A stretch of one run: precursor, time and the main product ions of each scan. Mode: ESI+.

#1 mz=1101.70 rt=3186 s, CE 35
- HIGH [over 50%]: 665.25
- MID [15 to 50%]: 647.31 1083.64 1043.44 485.30
- LOW [up to 15%]: 607.30 486.34 339.22 892.37 988.59

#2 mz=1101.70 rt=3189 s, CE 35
- HIGH [over 50%]: 665.33
- MID [15 to 50%]: 1083.67 647.41 1043.44 485.28
- LOW [up to 15%]: 607.22 486.18 339.19 891.39 892.41 632.32

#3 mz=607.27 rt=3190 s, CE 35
- HIGH [over 50%]: 395.24
- LOW [up to 15%]: 363.30 396.37

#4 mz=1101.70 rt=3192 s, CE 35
- HIGH [over 50%]: 665.28
- MID [15 to 50%]: 1083.68 647.38 1043.40 485.31
- LOW [up to 15%]: 607.29 891.43 486.32 339.17 988.47 892.29 970.50

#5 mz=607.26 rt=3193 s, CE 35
- HIGH [over 50%]: 395.25
- LOW [up to 15%]: 363.23 396.28

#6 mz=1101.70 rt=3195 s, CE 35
- HIGH [over 50%]: 665.25
- MID [15 to 50%]: 1083.61 647.35 1043.46 485.30
- LOW [up to 15%]: 607.35 486.27 970.52 891.53 504.32 892.60 339.25 598.50

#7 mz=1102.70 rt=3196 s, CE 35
- HIGH [over 50%]: 666.40 665.33
- MID [15 to 50%]: 1084.53 1044.51 648.29 486.35 485.21
- LOW [up to 15%]: 647.28 608.33 1074.63 1043.57 607.42 892.37 504.37 971.61 487.28 598.89 392.42 746.25 893.47 633.33

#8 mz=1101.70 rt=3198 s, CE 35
- HIGH [over 50%]: 665.30
- MID [15 to 50%]: 647.40 1083.57 1043.39
- LOW [up to 15%]: 485.32 486.27 607.26 892.42 339.26 504.37 891.32 988.57

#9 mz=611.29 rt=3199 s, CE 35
- HIGH [over 50%]: 450.22 449.22 399.30 398.30
- MID [15 to 50%]: 579.27 397.23 448.21
- LOW [up to 15%]: 195.09 578.26 436.25 369.17 366.30 367.33 437.18 368.25 438.28 370.29 196.21 236.32

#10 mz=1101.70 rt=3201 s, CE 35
- HIGH [over 50%]: 665.29
- MID [15 to 50%]: 647.40 1083.69 1043.45
- LOW [up to 15%]: 485.24 607.37 486.35 891.46 391.28 339.23 970.46 632.28 504.27 745.51

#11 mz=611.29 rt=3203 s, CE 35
- HIGH [over 50%]: 449.27 450.24 398.26 399.34
- MID [15 to 50%]: 397.23 448.29 579.32 437.23 366.29 195.04 438.23
- LOW [up to 15%]: 369.29 196.10 370.23 367.37 578.33 365.22 237.23 236.15 436.23 593.23 435.10 368.26

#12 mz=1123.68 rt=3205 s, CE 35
- HIGH [over 50%]: 1065.62
- MID [15 to 50%]: 1105.65
- LOW [up to 15%]: 994.61 1066.62 1037.71

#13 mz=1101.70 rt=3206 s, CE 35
- HIGH [over 50%]: 665.38
- MID [15 to 50%]: 1083.56 647.39 485.41 1043.50
- LOW [up to 15%]: 892.36 607.38 486.26 891.39 339.16 970.50

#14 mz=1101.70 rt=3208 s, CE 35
- HIGH [over 50%]: 665.35
- MID [15 to 50%]: 647.28 1083.65 1043.44 485.31
- LOW [up to 15%]: 607.26 486.29 891.47 339.25 504.29 632.39 970.51

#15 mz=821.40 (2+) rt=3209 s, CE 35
- HIGH [over 50%]: 812.67 804.19 668.51 682.30 1169.46
- MID [15 to 50%]: 1226.45 677.04 1246.58 738.89 1133.50 733.63 682.94 1227.44 1170.49 724.82 798.97 1247.65 690.87 693.44 1134.73 805.11 648.34 478.23 396.35 1141.61
- LOW [up to 15%]: 673.64 659.78 1070.36 583.52 660.58 421.35 962.50 577.42 747.48 691.49 790.41

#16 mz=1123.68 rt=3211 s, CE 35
- HIGH [over 50%]: 1065.61
- MID [15 to 50%]: 1105.69
- LOW [up to 15%]: 994.56 1037.60

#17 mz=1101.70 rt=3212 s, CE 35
- HIGH [over 50%]: 665.27
- MID [15 to 50%]: 1083.62 647.28 1043.43 485.29
- LOW [up to 15%]: 607.34 486.34 892.43 339.23 891.42 970.33 504.22

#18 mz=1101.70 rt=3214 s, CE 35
- HIGH [over 50%]: 665.28
- MID [15 to 50%]: 647.32 1083.61 1043.44 485.23
- LOW [up to 15%]: 891.49 607.29 892.48 486.28 988.40 339.13 745.38 391.33

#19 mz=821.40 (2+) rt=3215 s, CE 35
- HIGH [over 50%]: 812.76 682.61 804.25 739.00 668.54
- MID [15 to 50%]: 1169.49 1226.54 813.62 1133.51 1246.67 1247.66 733.58 1170.47 691.04 478.30 1227.60 799.64 396.26 805.02 577.39 730.41 583.39 1134.57 701.99 676.98 747.75
- LOW [up to 15%]: 1042.51 673.57 724.94 1141.54 963.57 648.38 421.15 669.61 725.66 1363.70

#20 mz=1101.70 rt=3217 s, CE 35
- HIGH [over 50%]: 665.28
- MID [15 to 50%]: 647.25 1083.58 1043.39 485.25
- LOW [up to 15%]: 607.22 486.35 891.51 892.41 504.32 970.44

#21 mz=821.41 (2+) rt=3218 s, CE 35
- HIGH [over 50%]: 812.76 682.50 804.27
- MID [15 to 50%]: 1226.63 668.54 1169.48 676.99 738.98 1133.48 1246.65 1227.56 805.07 1170.53 813.46 396.33 725.13 478.38 733.35 799.05 648.42 702.22 669.58 691.05
- LOW [up to 15%]: 1070.46 730.29 659.86 1247.59 1134.51 1248.69 1226.00 747.77 734.07 583.42 739.76 421.33 577.26

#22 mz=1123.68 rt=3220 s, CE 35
- HIGH [over 50%]: 1065.61
- MID [15 to 50%]: 1105.68
- LOW [up to 15%]: 994.60 1037.69

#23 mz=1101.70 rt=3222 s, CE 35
- HIGH [over 50%]: 665.25
- MID [15 to 50%]: 647.37 485.28 1043.44 1083.70
- LOW [up to 15%]: 892.41 607.34 486.28 339.12 891.39 970.45 988.37 1082.98

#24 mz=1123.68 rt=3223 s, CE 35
- HIGH [over 50%]: 1065.62
- MID [15 to 50%]: 1105.71
- LOW [up to 15%]: 994.59 1095.72

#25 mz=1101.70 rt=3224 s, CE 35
- HIGH [over 50%]: 665.36
- MID [15 to 50%]: 647.30 1083.66 1043.50
- LOW [up to 15%]: 485.30 607.31 486.34 892.49 891.37 834.28 339.31

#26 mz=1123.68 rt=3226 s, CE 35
- HIGH [over 50%]: 1065.65
- MID [15 to 50%]: 1105.67
- LOW [up to 15%]: 994.63

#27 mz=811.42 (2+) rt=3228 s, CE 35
- HIGH [over 50%]: 736.73 680.23
- MID [15 to 50%]: 737.49 788.26 1165.56
- LOW [up to 15%]: 723.08 1164.52 681.07 666.20 1066.52 793.25 1222.64 794.05 789.12 1065.48 1221.57 1166.68 722.46 801.84 995.41 727.80

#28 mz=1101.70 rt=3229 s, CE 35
- HIGH [over 50%]: 665.29
- MID [15 to 50%]: 1083.67 647.44 485.31 1043.52
- LOW [up to 15%]: 607.32 339.15 486.24 970.49 892.49 891.50 391.35

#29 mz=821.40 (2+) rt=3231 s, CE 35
- HIGH [over 50%]: 812.66 804.22 682.52 1226.53 668.57 1246.57
- MID [15 to 50%]: 1133.55 1169.51 733.55 701.99 478.21 738.79 1170.62 648.46 690.81 1247.57 673.74 1227.53 693.37 798.90 739.47 962.44 1070.47 805.08 724.88 396.31 1134.66
- LOW [up to 15%]: 577.29 583.39 694.01 748.79 813.64 791.70 1363.63 725.50 716.40

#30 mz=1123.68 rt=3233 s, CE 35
- HIGH [over 50%]: 1065.64
- MID [15 to 50%]: 1105.67
- LOW [up to 15%]: 994.60 1037.62

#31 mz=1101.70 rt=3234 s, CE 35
- HIGH [over 50%]: 665.31
- MID [15 to 50%]: 1083.65 647.38 1043.37 485.39
- LOW [up to 15%]: 607.31 891.43 486.26 892.30 339.34 988.51

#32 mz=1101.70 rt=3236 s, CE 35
- HIGH [over 50%]: 665.29
- MID [15 to 50%]: 647.38 1083.57 1043.44 485.35
- LOW [up to 15%]: 891.35 607.35 892.36 486.21 339.16 504.30 970.55

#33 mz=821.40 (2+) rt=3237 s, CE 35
- HIGH [over 50%]: 812.77 682.57
- MID [15 to 50%]: 1226.55 804.16 739.00 1169.49 725.14 1133.52 1246.59 668.96 805.13 668.25 1170.60 1227.57 799.12 691.01 648.31
- LOW [up to 15%]: 733.71 478.31 677.03 1247.64 813.50 962.54 1070.45 673.77 1141.59 396.34 583.33 1134.63 1228.71 701.88 660.21 747.36 693.54 739.92 791.11

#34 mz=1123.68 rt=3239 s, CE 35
- HIGH [over 50%]: 1065.63
- MID [15 to 50%]: 1105.69
- LOW [up to 15%]: 994.60

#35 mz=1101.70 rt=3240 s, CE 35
- HIGH [over 50%]: 665.25
- MID [15 to 50%]: 647.28 1083.63 1043.47 485.29
- LOW [up to 15%]: 607.36 892.43 339.22 486.20 988.60 504.38 970.37

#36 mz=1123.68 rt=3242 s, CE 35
- HIGH [over 50%]: 1065.58
- MID [15 to 50%]: 1105.67
- LOW [up to 15%]: 994.59

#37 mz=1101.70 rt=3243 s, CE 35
- HIGH [over 50%]: 665.28
- MID [15 to 50%]: 647.33 1083.69 485.42
- LOW [up to 15%]: 1043.32 607.31 891.51 486.39 892.37 970.45 504.44 339.24

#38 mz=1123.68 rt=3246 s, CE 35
- HIGH [over 50%]: 1065.64
- MID [15 to 50%]: 1105.67
- LOW [up to 15%]: 994.61 1066.64

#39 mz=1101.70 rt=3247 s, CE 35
- HIGH [over 50%]: 665.36
- MID [15 to 50%]: 1083.75 647.33 1043.41
- LOW [up to 15%]: 485.32 607.39 486.39 339.21 891.54 970.50 988.36 504.32 892.60

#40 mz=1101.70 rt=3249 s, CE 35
- HIGH [over 50%]: 665.28
- MID [15 to 50%]: 1083.65 647.27 1043.52
- LOW [up to 15%]: 485.24 486.32 607.37 891.42 970.37 892.53 339.22 391.25

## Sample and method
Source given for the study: Hevea brasiliensis
MS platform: LTQ-FT (Thermo Fisher Scientific)
Sample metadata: tissue: leaf; organism: Hevea brasiliensis; isolate: KDRI2022_MSR1_SSP002
Title: Hevea brasiliensis leaf metabolite analysis
